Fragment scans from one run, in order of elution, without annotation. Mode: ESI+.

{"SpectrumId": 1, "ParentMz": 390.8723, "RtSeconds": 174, "masses": [143.0815,166.0849,167.0910,171.0757,175.1196,178.0617,183.1474,195.0943,216.0603,246.1172,255.1450,274.1551,285.1646,297.1938,311.1609,345.1974,353.2213,365.1573], "heights": [50,49,52,72,44,49,38,63,36,52,100,43,49,45,37,48,41,81]}

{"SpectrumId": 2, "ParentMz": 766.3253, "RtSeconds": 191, "masses": [156.0877,182.1008,213.0844,242.1220,310.1099,324.1268,360.1383,364.7415,389.1828,407.1905,410.1608,420.8455,429.2096,527.4498,569.0526,601.2471,632.6363,766.3273], "heights": [14,13,14,17,15,18,18,13,16,100,14,13,13,14,14,17,16,18]}

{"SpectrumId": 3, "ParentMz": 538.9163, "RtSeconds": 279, "masses": [154.0678,172.9666,200.9539,206.1031,210.0640,352.9519,353.0081,353.9539,354.9475,379.0365,380.0361,381.0320,381.6523,382.0270,386.2445,458.0871,473.8124,538.9139], "heights": [10,11,18,11,17,100,11,13,28,64,31,24,11,13,13,12,11,12]}

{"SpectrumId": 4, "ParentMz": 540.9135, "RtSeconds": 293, "masses": [130.1050,153.0022,202.9526,207.1088,210.0671,299.1086,352.9471,354.9432,355.9449,366.0182,378.0067,379.0308,380.0348,381.0301,381.0989,460.9974,538.9089,540.9158], "heights": [11,21,9,9,19,9,62,43,13,11,9,81,9,100,9,10,23,37]}

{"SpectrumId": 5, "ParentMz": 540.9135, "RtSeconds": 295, "masses": [51.0569,95.0859,200.9556,210.0676,211.1823,237.1598,274.0303,348.0620,352.9458,353.9496,354.9441,379.0298,381.0297,382.0308,412.2861,447.9248,538.9119,540.9167], "heights": [17,14,28,40,15,15,21,15,56,25,100,62,62,26,20,16,18,69]}

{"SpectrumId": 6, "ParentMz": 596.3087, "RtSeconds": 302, "masses": [76.0401,132.1004,133.0995,157.0876,241.2640,243.1728,312.2347,337.2591,338.0294,338.2545,353.2348,412.2857,430.2944,473.2456,504.2660,505.2712,506.2544,522.2729], "heights": [18,41,14,26,16,25,15,23,15,14,19,58,24,15,100,59,14,16]}

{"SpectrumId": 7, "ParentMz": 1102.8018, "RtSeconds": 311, "masses": [186.0355,423.1812,538.9169,539.0308,540.9143,541.9137,542.9113,543.9168,559.1476,560.8981,561.8965,562.8974,562.9944,563.8983,564.8939,565.3646,565.8900,566.8848], "heights": [5,6,9,5,74,22,89,18,6,42,13,100,7,25,49,6,19,6]}

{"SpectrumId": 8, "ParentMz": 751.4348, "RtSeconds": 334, "masses": [333.1971,335.2167,337.2318,339.2402,371.1782,375.1136,411.0146,418.2965,431.9483,437.0614,437.1923,438.1903,439.2019,463.1552,495.1390,531.1448,546.1056,573.1520], "heights": [12,12,14,8,11,9,7,9,7,7,100,28,17,8,7,8,8,8]}

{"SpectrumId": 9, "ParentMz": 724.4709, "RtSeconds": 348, "masses": [97.1005,184.0643,199.1061,267.1264,292.9087,304.2916,329.0086,331.1864,350.9606,410.9865,437.1958,438.1947,439.2024,453.1778,458.1806,512.3076,595.0874,687.8487], "heights": [7,9,7,9,7,7,7,8,9,11,100,23,9,9,10,8,7,9]}

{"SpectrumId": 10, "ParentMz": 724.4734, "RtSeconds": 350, "masses": [111.1181,204.0817,220.1229,228.8609,304.2809,305.2838,319.1854,367.1292,369.1888,408.9857,414.3053,419.2496,437.1925,437.4726,438.1953,438.2671,487.0482,571.3209], "heights": [9,8,8,8,13,8,9,8,7,8,8,9,100,10,37,9,8,8]}

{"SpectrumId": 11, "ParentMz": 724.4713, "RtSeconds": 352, "masses": [164.9161,184.0707,235.1648,247.2473,276.9022,303.2312,309.1513,310.2697,314.9239,349.2569,376.2077,437.1910,438.1957,447.1633,459.1041,463.9681,494.6540,606.5566], "heights": [8,13,8,8,8,7,9,13,9,8,8,100,33,8,9,9,8,9]}

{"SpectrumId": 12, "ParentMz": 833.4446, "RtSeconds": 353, "masses": [184.0722,188.0853,337.1659,363.0387,419.2445,420.2400,437.1920,437.2659,438.1988,439.1969,441.1892,453.1826,455.0031,455.1154,494.3004,575.5059,642.4835,831.6914], "heights": [31,8,8,7,12,8,100,15,23,11,8,9,8,7,7,12,8,10]}

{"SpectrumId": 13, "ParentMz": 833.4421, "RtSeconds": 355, "masses": [184.0731,185.0737,245.2320,263.2319,337.2375,339.2380,355.1807,419.2367,420.2415,423.1841,437.1930,438.1955,439.2007,449.3724,455.1181,496.5831,566.2054,634.1762], "heights": [38,5,5,5,5,7,5,7,5,5,100,23,8,6,5,5,5,5]}

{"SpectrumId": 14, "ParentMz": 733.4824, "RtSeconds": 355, "masses": [184.0708,288.2997,305.2906,318.3370,335.2183,336.2187,337.2336,339.2446,340.2527,371.2069,419.2395,420.2523,421.3017,437.1864,462.2908,471.1932,591.5615,731.5787], "heights": [37,11,12,12,27,14,100,22,11,15,60,11,12,16,11,12,11,12]}

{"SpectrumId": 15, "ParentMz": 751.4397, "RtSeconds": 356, "masses": [135.0781,303.2257,320.9600,334.3153,335.2138,337.1970,337.2357,338.2721,369.1802,395.1236,415.2017,430.2311,437.1924,438.1423,438.1951,439.1963,440.1960,538.3245], "heights": [10,6,6,6,9,7,23,6,8,6,6,6,100,6,39,10,6,6]}

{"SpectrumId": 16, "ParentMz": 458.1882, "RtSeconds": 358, "masses": [97.9684,107.0841,115.8529,119.0873,145.0809,194.0643,210.1723,215.1116,221.0884,245.2634,271.1210,298.9439,319.1934,323.2862,337.2043,338.2088,355.2163,387.2724], "heights": [14,10,10,25,10,10,10,11,11,11,10,12,72,11,100,19,11,13]}

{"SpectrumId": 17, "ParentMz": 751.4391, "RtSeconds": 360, "masses": [261.1282,267.2042,285.1226,288.2944,333.3110,334.3154,335.1664,336.2700,337.2340,369.0208,369.1758,415.2090,423.1831,437.1940,438.1946,438.2686,439.1976,511.3044], "heights": [4,3,3,3,4,3,4,4,14,3,3,6,4,100,29,3,6,4]}

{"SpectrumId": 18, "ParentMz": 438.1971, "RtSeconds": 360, "masses": [121.0077,126.0670,128.0657,184.0695,195.0846,235.0860,244.2589,246.1576,272.9339,293.1535,304.1319,317.1290,318.9333,337.2061,358.4440,378.1186,379.0197,438.1959], "heights": [28,31,36,34,35,36,33,31,34,31,39,31,31,63,30,30,36,100]}

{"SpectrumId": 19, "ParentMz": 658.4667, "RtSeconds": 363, "masses": [199.1760,226.2550,234.1111,244.2621,245.2653,263.2319,274.9637,294.2366,301.2094,304.2890,305.1308,338.9030,340.2511,341.0766,392.8349,425.1707,437.1944,656.5052], "heights": [11,11,11,100,17,10,9,13,11,17,10,10,14,9,12,10,15,11]}

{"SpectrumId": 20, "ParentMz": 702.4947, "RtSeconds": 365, "masses": [165.1716,268.2646,275.1223,286.2744,286.3189,287.2807,288.2880,289.2953,304.2840,304.3152,345.1974,375.1906,415.2139,437.1902,438.1883,439.1917,440.9097,533.0753], "heights": [20,34,17,82,19,19,100,52,19,26,15,16,14,57,18,19,15,15]}

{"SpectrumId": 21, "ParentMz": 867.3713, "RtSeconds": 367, "masses": [183.1459,335.2142,401.0017,406.2052,410.3019,417.2242,437.1938,438.2511,451.0943,453.1675,454.1715,455.1650,564.1321,567.1199,657.2913,666.7634,748.9952,821.5009], "heights": [10,7,9,7,8,7,22,7,10,100,34,11,8,8,7,7,8,10]}

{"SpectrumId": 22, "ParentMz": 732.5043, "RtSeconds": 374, "masses": [123.1182,184.0731,219.2272,282.2812,283.8987,301.2905,316.3212,317.3236,318.3008,319.3055,320.8922,333.2367,337.2329,437.1924,438.2029,503.3124,560.3040,713.3917], "heights": [11,48,11,16,11,27,100,43,96,18,11,10,15,35,12,11,11,11]}

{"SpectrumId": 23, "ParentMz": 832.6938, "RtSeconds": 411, "masses": [104.1058,184.0728,185.0782,256.9583,293.2112,313.2792,366.1471,371.1085,460.2477,485.2555,518.3199,544.3401,552.5226,575.5046,577.5150,625.2326,631.6160,832.6909], "heights": [9,100,7,4,5,6,10,4,7,6,13,6,4,5,5,5,4,13]}

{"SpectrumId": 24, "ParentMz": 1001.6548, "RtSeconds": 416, "masses": [104.1055,135.0765,184.0731,420.2540,481.3620,482.3543,485.2601,502.2840,502.3676,504.3434,522.3566,523.3594,524.3663,526.3041,544.3398,547.6765,764.8482,782.5746], "heights": [9,6,11,6,7,7,6,9,6,6,100,34,7,6,8,7,6,7]}

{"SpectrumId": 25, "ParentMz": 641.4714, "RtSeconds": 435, "masses": [155.0984,184.0725,235.0856,264.2656,286.9920,321.2390,322.2412,325.2156,341.2083,343.2213,343.2549,344.2278,346.2417,347.1390,351.2486,355.2261,365.1383,639.4102], "heights": [15,20,15,23,19,14,23,14,35,100,32,21,13,19,14,22,23,48]}

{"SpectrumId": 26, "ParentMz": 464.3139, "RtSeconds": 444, "masses": [102.0897,111.1162,120.0849,125.0982,128.0659,149.0295,156.0879,161.0439,170.0899,177.0003,184.0725,243.1111,252.2898,262.1564,338.1651,339.2406,374.2983,383.1920], "heights": [67,71,70,68,66,82,94,71,77,100,66,71,82,85,76,74,71,68]}

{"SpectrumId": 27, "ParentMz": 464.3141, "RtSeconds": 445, "masses": [109.0784,111.1183,112.9509,116.0008,127.0385,130.0554,148.0894,166.0569,175.0724,186.0845,199.0895,214.9866,221.0296,261.1661,269.1643,281.0928,319.3920,464.3094], "heights": [21,24,19,20,23,29,18,18,18,28,21,19,18,25,24,21,21,100]}

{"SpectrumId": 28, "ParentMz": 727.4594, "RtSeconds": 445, "masses": [151.1213,184.0731,207.0575,242.1110,248.2095,264.2623,265.2715,267.1331,290.1564,292.2373,337.2847,342.3094,348.2514,357.2488,362.9370,419.1859,434.3234,727.4632], "heights": [8,78,8,9,8,8,9,7,8,11,8,10,7,7,7,8,8,100]}

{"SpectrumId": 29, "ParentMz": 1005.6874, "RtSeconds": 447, "masses": [104.1069,184.0719,341.3070,464.3061,482.3220,504.3043,505.3151,521.2779,522.7085,524.3716,524.4911,525.3760,526.2890,526.3768,527.2896,546.3547,577.5630,940.5159], "heights": [5,4,3,2,12,2,3,2,3,100,2,34,6,8,2,3,3,3]}

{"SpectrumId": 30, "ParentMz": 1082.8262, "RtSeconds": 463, "masses": [164.9237,184.0829,297.0769,310.9852,476.3463,512.2438,538.2319,613.4293,724.5231,741.5571,781.5472,782.5656,782.6609,783.5690,784.5810,887.5142,1064.6687,1079.5898], "heights": [8,10,11,10,8,7,8,8,9,8,8,100,9,53,15,8,8,8]}

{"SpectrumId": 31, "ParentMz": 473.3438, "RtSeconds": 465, "masses": [132.1012,133.0832,141.0037,152.0805,158.0533,180.9571,184.0718,209.1908,231.0616,241.0726,243.1170,289.1783,298.6931,313.2788,318.2983,347.3464,390.3454,473.3429], "heights": [6,7,7,6,6,7,15,6,7,6,6,6,9,7,6,6,6,100]}

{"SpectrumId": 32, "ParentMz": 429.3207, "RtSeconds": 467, "masses": [79.0527,84.0808,109.1034,119.0847,121.0647,121.0975,132.1021,145.0907,147.8766,174.0874,181.0510,191.1458,217.1078,242.0987,267.3151,280.7563,324.3262,429.3175], "heights": [6,6,7,6,7,6,11,7,6,6,6,6,6,6,7,7,14,100]}

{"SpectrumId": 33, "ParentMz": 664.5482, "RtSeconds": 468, "masses": [184.0704,252.2701,264.2697,280.2667,283.1694,303.0585,321.2401,322.2459,323.2430,365.1454,365.2733,366.2568,366.2971,367.3017,465.3268,503.4985,520.5059,525.4158], "heights": [27,18,14,10,9,9,78,31,18,11,18,9,100,56,12,11,12,10]}

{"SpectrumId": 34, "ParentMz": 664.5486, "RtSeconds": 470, "masses": [137.0615,184.0751,261.1499,264.2684,321.1492,321.2397,322.2398,363.2488,363.2867,365.1804,365.2293,365.2668,366.2991,367.2124,367.3020,371.2585,503.5024,520.5167], "heights": [9,27,9,15,9,79,17,10,26,17,15,13,100,11,26,9,10,10]}

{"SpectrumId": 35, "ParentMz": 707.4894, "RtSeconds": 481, "masses": [85.0991,184.0735,185.0743,222.1539,230.1260,293.1674,365.2467,380.2965,386.3852,393.2635,405.2681,413.3434,423.2304,563.5386,649.4054,704.4665,705.4368,707.4929], "heights": [9,100,16,9,10,9,12,9,10,9,9,11,10,11,9,10,10,59]}

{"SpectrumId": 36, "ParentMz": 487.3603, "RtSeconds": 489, "masses": [81.0677,119.0888,123.0476,124.0906,129.0642,133.1015,184.0706,191.0878,199.1313,225.1025,227.1663,305.2143,345.2968,361.9070,433.1179,472.2469,472.4096,487.3602], "heights": [8,6,7,8,6,6,7,7,10,7,9,6,8,7,6,7,10,100]}

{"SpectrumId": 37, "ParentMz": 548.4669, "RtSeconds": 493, "masses": [87.0446,99.1187,104.1031,137.0985,169.0619,184.0719,213.1712,219.1731,220.1767,249.1699,269.2876,270.2786,270.3122,271.3106,291.1913,293.2145,521.8942,548.4703], "heights": [14,19,14,15,16,52,14,76,21,16,15,75,19,15,16,14,14,100]}

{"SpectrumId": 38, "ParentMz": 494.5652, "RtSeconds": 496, "masses": [112.0884,149.0997,164.0596,165.0719,174.1161,184.0770,251.1446,270.3136,296.1833,304.2291,307.2271,336.3662,395.3174,460.1601,474.1455,475.4146,480.0983,494.5648], "heights": [10,7,8,8,7,9,9,16,7,9,7,7,9,8,8,8,10,100]}

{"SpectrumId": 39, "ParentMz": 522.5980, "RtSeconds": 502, "masses": [85.0991,123.1139,160.9757,165.0541,167.0907,184.0729,199.0697,211.1101,222.0532,259.7639,264.2672,270.2749,277.1936,383.3461,475.4884,506.5424,520.3022,522.5983], "heights": [11,10,11,11,10,25,11,11,10,11,31,18,10,27,10,10,12,100]}

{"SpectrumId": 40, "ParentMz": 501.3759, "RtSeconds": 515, "masses": [86.0942,117.0995,130.0653,149.1289,168.1356,184.0697,195.1737,227.1953,242.1542,243.1977,310.3095,324.2164,342.2306,370.1906,394.3224,499.3094,499.6895,501.3780], "heights": [13,7,8,7,7,13,9,8,8,8,7,9,12,7,8,8,8,100]}

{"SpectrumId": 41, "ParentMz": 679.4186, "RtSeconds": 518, "masses": [86.0963,124.9982,136.0860,140.0661,163.0684,184.0740,185.0774,220.1913,227.2045,267.1255,323.1895,324.1917,416.1838,418.1821,473.2342,668.0325,677.4227,679.4200], "heights": [5,6,3,3,3,100,4,3,3,5,6,3,4,3,5,3,4,81]}

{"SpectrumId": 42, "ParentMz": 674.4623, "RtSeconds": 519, "masses": [184.0732,267.1227,323.1870,324.1904,379.2493,415.1754,433.1878,434.1900,471.2386,472.2402,489.2505,490.2548,527.2994,528.3037,545.3143,546.3271,583.3622,584.3597], "heights": [51,64,100,27,15,37,38,13,37,10,22,8,28,15,14,11,9,9]}

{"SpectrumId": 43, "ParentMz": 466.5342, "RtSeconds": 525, "masses": [85.0992,95.0860,109.1055,125.0648,139.0726,143.1030,163.0836,166.0902,183.0760,242.2817,293.2459,293.2799,310.3028,346.2771,351.3111,352.1126,453.4280,466.5365], "heights": [7,6,6,5,6,7,7,6,6,11,7,5,7,6,7,6,6,100]}

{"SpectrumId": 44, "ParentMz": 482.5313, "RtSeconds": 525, "masses": [81.0679,93.0711,124.1263,132.0979,147.0800,197.0361,215.0478,222.1152,226.2546,254.2814,331.2736,346.1550,352.1872,363.2780,403.3260,464.5120,480.5476,482.5290], "heights": [12,13,11,12,20,16,19,11,11,20,13,12,13,12,11,18,46,100]}

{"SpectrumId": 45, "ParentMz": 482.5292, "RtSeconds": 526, "masses": [125.0713,142.0181,184.0735,215.1786,222.1092,230.2444,236.9851,240.1721,254.2838,255.2882,282.3124,293.2522,351.2508,462.9196,464.5153,465.5198,480.5454,482.5318], "heights": [13,14,20,13,16,22,13,13,25,22,22,13,14,14,35,18,46,100]}

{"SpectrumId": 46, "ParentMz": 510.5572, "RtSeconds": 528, "masses": [83.0847,138.0539,204.0902,245.1854,254.2800,256.2648,257.2643,279.2390,282.3119,284.2993,380.3249,418.2311,434.3060,438.2795,476.4333,492.5448,508.5453,510.5600], "heights": [14,14,15,22,22,18,14,15,17,17,13,18,15,13,16,13,100,95]}

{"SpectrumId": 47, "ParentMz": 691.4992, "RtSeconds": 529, "masses": [109.1011,167.1445,177.1138,184.0739,197.1140,230.1711,379.2753,420.2827,422.2637,436.2762,475.2455,528.3767,548.5535,549.4871,550.4910,551.5013,688.6566,691.4962], "heights": [11,13,12,42,11,14,11,13,13,12,11,14,12,51,28,13,12,100]}

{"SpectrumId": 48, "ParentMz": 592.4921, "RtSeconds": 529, "masses": [111.0407,145.1024,160.0941,184.0738,219.1792,221.1476,283.1625,298.3091,301.1304,312.2909,321.2028,335.2303,377.3074,574.4830,584.5004,590.3605,590.4217,592.4948], "heights": [15,17,17,29,16,15,16,91,15,18,22,18,18,16,18,17,16,100]}

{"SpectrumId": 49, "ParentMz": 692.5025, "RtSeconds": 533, "masses": [93.0691,95.0858,112.0526,119.0899,130.0825,138.0522,150.0259,184.0723,252.2737,265.0997,282.2671,363.2889,549.4888,550.4833,684.8645,689.4688,689.5295,692.5012], "heights": [8,9,9,10,9,8,9,52,9,8,8,15,26,12,9,11,10,100]}

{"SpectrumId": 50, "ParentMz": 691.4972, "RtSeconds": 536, "masses": [81.0682,132.0968,140.0823,144.0723,184.0719,264.2602,331.1502,334.2357,371.2699,419.2811,533.2912,548.5566,549.4856,550.5131,551.5002,630.4235,688.5542,691.4968], "heights": [14,13,17,13,79,15,14,15,12,13,13,14,31,22,15,13,12,100]}

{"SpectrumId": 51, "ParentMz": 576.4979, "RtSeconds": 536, "masses": [135.0743,165.0860,181.8675,184.0744,187.0347,199.0837,206.1288,219.1737,221.1152,238.0738,291.2238,298.3102,299.3127,345.7554,431.8741,439.3835,505.4048,576.4990], "heights": [10,11,11,55,12,11,10,45,11,10,10,70,34,11,11,13,14,100]}

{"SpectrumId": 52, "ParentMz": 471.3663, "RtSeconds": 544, "masses": [86.0313,109.0991,121.0996,132.1059,199.0582,201.1336,207.0910,273.2034,306.1564,324.3308,352.2054,363.1753,415.3542,422.3270,444.8798,468.5401,469.3451,471.3650], "heights": [4,4,10,4,4,4,5,5,4,4,5,5,5,4,6,9,7,100]}

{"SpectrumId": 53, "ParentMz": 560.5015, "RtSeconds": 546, "masses": [93.0691,109.0638,134.0965,201.1308,229.1199,268.2940,273.2166,291.2000,296.1941,375.2139,392.4023,423.3883,447.3149,512.4651,513.8836,542.4800,557.4005,560.5009], "heights": [6,8,7,6,6,6,7,8,6,6,6,10,6,6,9,6,6,100]}

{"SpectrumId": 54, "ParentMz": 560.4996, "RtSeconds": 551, "masses": [85.9557,109.0327,132.1036,185.1689,187.1542,209.0874,227.1774,277.1769,303.0999,318.1814,418.3006,423.4348,425.0315,441.3648,542.3772,557.5866,558.5555,560.5017], "heights": [8,7,8,9,7,7,8,7,7,8,7,11,7,9,9,12,9,100]}

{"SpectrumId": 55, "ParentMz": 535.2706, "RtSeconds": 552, "masses": [109.1012,252.2687,256.2642,264.2691,265.2711,282.2795,435.2550,447.2138,507.2741,508.2756,520.5102,535.2728], "heights": [3,12,2,100,4,16,4,4,10,3,3,81]}

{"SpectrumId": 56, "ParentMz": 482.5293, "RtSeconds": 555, "masses": [67.9832,85.0274,95.0876,158.1705,177.1321,218.0543,226.2533,254.2832,255.0657,255.2905,258.2769,283.3177,439.1410,464.5167,465.5216,468.3323,480.5485,482.5284], "heights": [7,7,9,6,7,6,8,20,7,12,14,8,6,20,14,6,32,100]}

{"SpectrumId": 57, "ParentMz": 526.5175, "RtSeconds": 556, "masses": [88.0750,107.0572,144.9059,169.0456,184.0450,264.2681,268.2935,270.2794,283.2642,284.2728,300.2869,313.2748,507.4782,507.5308,522.5820,523.6003,524.6010,526.5160], "heights": [7,8,8,7,7,9,7,17,33,15,12,8,11,10,9,100,25,55]}

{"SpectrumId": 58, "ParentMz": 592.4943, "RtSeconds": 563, "masses": [133.0883,155.1058,161.0993,184.0716,219.1752,220.1745,252.1570,264.2654,265.1418,273.1838,280.2634,291.2034,298.3117,305.2114,339.2184,390.2278,411.3873,592.4903], "heights": [11,10,12,16,100,13,11,25,12,11,10,10,35,16,11,12,15,66]}

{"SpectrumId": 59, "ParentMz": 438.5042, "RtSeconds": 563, "masses": [82.0732,91.0550,117.0672,124.9980,150.1380,184.0725,199.1090,225.0520,230.1591,233.2242,237.1292,242.2872,245.1951,298.3215,374.2558,422.4390,436.3554,438.5030], "heights": [13,11,14,13,12,11,12,11,13,11,12,12,12,11,11,21,12,100]}

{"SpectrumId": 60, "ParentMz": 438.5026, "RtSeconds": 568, "masses": [93.0690,101.0557,105.0694,143.0765,172.1308,189.1636,214.2523,237.0983,242.2838,263.7644,280.3044,298.2740,326.3049,329.0551,374.8093,393.1859,419.3498,438.5020], "heights": [6,6,5,6,6,5,7,5,5,7,6,7,8,6,6,5,6,100]}

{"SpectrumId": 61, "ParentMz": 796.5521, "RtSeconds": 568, "masses": [86.0976,109.1031,117.0735,125.0001,184.0730,185.0759,197.1641,227.1261,264.2661,357.3420,482.5270,560.4639,602.5699,653.5458,654.5598,655.5619,739.4882,782.5720], "heights": [6,4,4,11,100,13,4,4,6,5,5,5,5,22,5,10,5,4]}

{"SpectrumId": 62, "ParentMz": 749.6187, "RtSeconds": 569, "masses": [86.1013,109.0990,151.1186,184.0724,185.0783,186.0773,306.2758,483.3920,494.5699,603.5366,604.5357,605.5485,606.4255,606.5513,607.5535,609.5236,746.6052,749.6191], "heights": [3,3,3,100,5,4,3,2,3,4,12,19,2,20,8,4,4,4]}

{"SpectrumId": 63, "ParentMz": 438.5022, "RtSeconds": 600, "masses": [121.0646,121.1083,133.0648,149.0252,163.1493,177.1614,186.2225,214.1680,236.1657,242.2808,254.1715,265.2161,294.3105,295.3187,298.2722,300.7510,403.3532,438.5025], "heights": [4,4,4,16,4,5,4,4,4,7,4,4,3,4,6,4,3,100]}

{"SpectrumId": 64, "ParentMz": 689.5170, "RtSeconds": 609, "masses": [89.0598,97.1049,184.0732,199.0506,221.0417,230.1447,256.2620,264.3211,283.2825,295.2822,398.2648,422.3773,501.0916,519.5242,549.4742,668.6399,687.6191,689.5145], "heights": [14,17,19,15,16,15,17,20,24,16,17,15,16,14,15,14,17,100]}

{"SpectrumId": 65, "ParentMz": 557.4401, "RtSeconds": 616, "masses": [86.1070,88.0734,106.0868,151.1507,190.9975,203.1178,229.1141,242.2428,248.0986,249.1581,270.2821,283.2682,297.2010,311.2934,554.5615,555.5002,555.5561,557.4407], "heights": [8,7,7,7,7,7,7,10,7,7,11,11,8,9,21,9,20,100]}

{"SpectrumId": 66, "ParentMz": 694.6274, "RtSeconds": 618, "masses": [99.1151,106.0521,110.0752,111.0912,155.1110,168.0662,184.0743,195.1212,264.2896,282.2740,310.3030,356.2015,411.3378,431.3420,654.6089,691.5106,692.5019,694.6260], "heights": [17,14,15,13,13,13,15,14,15,13,13,14,13,13,15,28,27,100]}

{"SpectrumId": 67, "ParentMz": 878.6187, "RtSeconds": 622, "masses": [58.9557,100.0850,184.0740,264.2672,272.2604,285.2202,312.3473,346.1547,494.5735,506.4922,518.4975,519.4976,536.5058,537.5037,694.6618,698.5511,861.6000,874.5942], "heights": [10,11,25,39,14,10,12,10,13,13,37,41,100,28,11,18,11,11]}

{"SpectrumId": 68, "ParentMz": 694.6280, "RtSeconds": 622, "masses": [118.0826,125.0736,137.1383,138.0500,153.0948,167.0933,177.1324,228.1851,332.2182,340.3727,400.3570,466.5411,597.4159,660.6027,691.5029,692.4869,692.4994,694.6299], "heights": [13,12,13,13,17,15,12,17,12,15,12,12,15,12,25,29,16,100]}

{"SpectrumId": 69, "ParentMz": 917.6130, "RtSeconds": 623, "masses": [259.1710,415.1738,416.1819,471.2408,527.3023,528.3048,563.2330,581.2368,582.2381,620.2844,637.3025,638.3025,675.3503,676.3519,694.3531,731.4205,749.4319,750.4260], "heights": [23,92,24,65,100,34,36,55,38,23,42,20,31,25,29,31,27,18]}

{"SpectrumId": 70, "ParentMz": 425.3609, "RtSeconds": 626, "masses": [79.0545,106.0704,184.2101,193.1352,196.0969,202.2178,226.2556,231.9844,244.2647,245.2637,255.2823,297.1667,308.2297,324.3270,337.7485,377.2461,423.2225,425.3628], "heights": [30,23,18,17,19,19,31,23,36,34,21,20,19,42,17,19,18,100]}

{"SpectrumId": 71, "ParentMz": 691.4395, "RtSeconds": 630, "masses": [121.1040,147.0823,205.0875,219.0713,251.0898,252.0979,269.1013,270.1152,347.1502,497.3505,577.3724,629.4590,631.4172,632.4471,688.4734,689.4922,689.6285,691.4422], "heights": [9,9,12,8,36,17,38,12,10,9,9,12,24,11,23,19,16,100]}

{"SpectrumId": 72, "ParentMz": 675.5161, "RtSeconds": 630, "masses": [57.0677,97.0988,116.0863,159.1147,184.0739,197.0889,247.2412,252.2675,253.2725,264.2659,285.1765,335.1085,337.2406,377.2714,672.6209,673.5010,673.6326,675.5187], "heights": [16,16,18,16,48,17,16,23,17,56,15,15,17,17,36,35,28,100]}

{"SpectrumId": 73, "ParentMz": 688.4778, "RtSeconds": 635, "masses": [121.0645,149.0559,165.1153,199.1508,233.0777,241.0660,251.0895,269.1020,308.1453,325.1639,519.4180,628.4569,629.4562,631.4127,632.4283,685.4226,685.4590,688.4744], "heights": [15,16,16,16,33,27,64,46,21,30,16,26,21,29,24,16,16,100]}

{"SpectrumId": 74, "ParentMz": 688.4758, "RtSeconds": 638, "masses": [149.1384,184.0747,195.0607,204.9116,225.0745,251.0898,269.1017,290.1354,308.1443,315.1389,325.1659,330.2821,516.3325,628.4496,631.4163,685.4360,686.4581,686.7480], "heights": [44,39,38,55,40,100,85,49,38,42,56,38,48,45,73,40,52,39]}

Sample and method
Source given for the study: Homo sapiens
MS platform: maXis
Food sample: FF5
Material: fermented food
Study: CF Sputum vs. Food
Accession: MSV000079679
